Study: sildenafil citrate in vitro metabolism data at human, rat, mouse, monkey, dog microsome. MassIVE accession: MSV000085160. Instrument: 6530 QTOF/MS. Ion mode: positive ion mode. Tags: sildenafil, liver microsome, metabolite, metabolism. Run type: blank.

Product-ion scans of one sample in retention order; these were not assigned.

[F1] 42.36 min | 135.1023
strong (>30%): 106.0679 104.9542 104.0442
medium (5-30%): 120.0832 117.8711

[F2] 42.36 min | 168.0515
strong (>30%): 109.9631 107.0774 130.0681 102.9540 108.9582
medium (5-30%): 100.9544 103.1004 123.9374 123.8969 156.1894 139.9141 110.0894 133.9229

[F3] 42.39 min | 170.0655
strong (>30%): 113.9609 102.9423 129.9638 102.9664
medium (5-30%): 104.9435 129.9893 104.9029 100.9504 151.8167 106.8795 101.9859 101.9599

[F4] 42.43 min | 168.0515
strong (>30%): 110.9610 108.0772
medium (5-30%): 142.9153 132.9034 122.9341 127.1536 111.0906 133.8924 134.0625

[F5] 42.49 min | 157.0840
strong (>30%): 120.9599 109.0088 121.0435
medium (5-30%): 104.8991 121.0903 101.0228 107.9495 108.9043

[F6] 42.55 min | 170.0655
strong (>30%): 112.0335 100.9555 133.0288
medium (5-30%): 102.0244 147.0009 128.8711 100.9865 112.0975 132.9044

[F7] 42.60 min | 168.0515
strong (>30%): 128.9602 105.0282
medium (5-30%): 103.0103 124.8377 102.9454 101.9657 140.1418 106.0491 118.0787 129.1017

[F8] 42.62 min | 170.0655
strong (>30%): 104.9493 115.0498 110.0117 105.0330
medium (5-30%): 128.0552 102.9602 109.0061 121.0782 108.1005

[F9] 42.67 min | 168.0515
strong (>30%): 128.0638 130.0204 106.9593 136.9089 104.9512
medium (5-30%): 132.9524 126.9490 143.9287 126.0527 122.1581 128.8848 122.8319

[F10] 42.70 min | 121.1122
strong (>30%): 106.0674
medium (5-30%): 102.9552 107.1368 100.9519 107.0299

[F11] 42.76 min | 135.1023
strong (>30%): 106.0645 121.0906
medium (5-30%): 104.9575 101.9455

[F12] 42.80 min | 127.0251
strong (>30%): 105.0334 104.9504 118.7038
medium (5-30%): 100.0642 111.4853 110.4652

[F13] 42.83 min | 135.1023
strong (>30%): 123.9331
medium (5-30%): 105.3153 107.2514 104.9496 132.7195 103.0356

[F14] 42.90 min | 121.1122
strong (>30%): 106.0662
medium (5-30%): 100.9553 100.9863 115.1371

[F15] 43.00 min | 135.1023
strong (>30%): 104.9514
medium (5-30%): 128.2496 120.2231 120.0849 119.7022 126.0797

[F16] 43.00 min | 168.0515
strong (>30%): 113.9452 100.9489
medium (5-30%): 160.9110 121.9380 154.0818 122.9866 107.8871
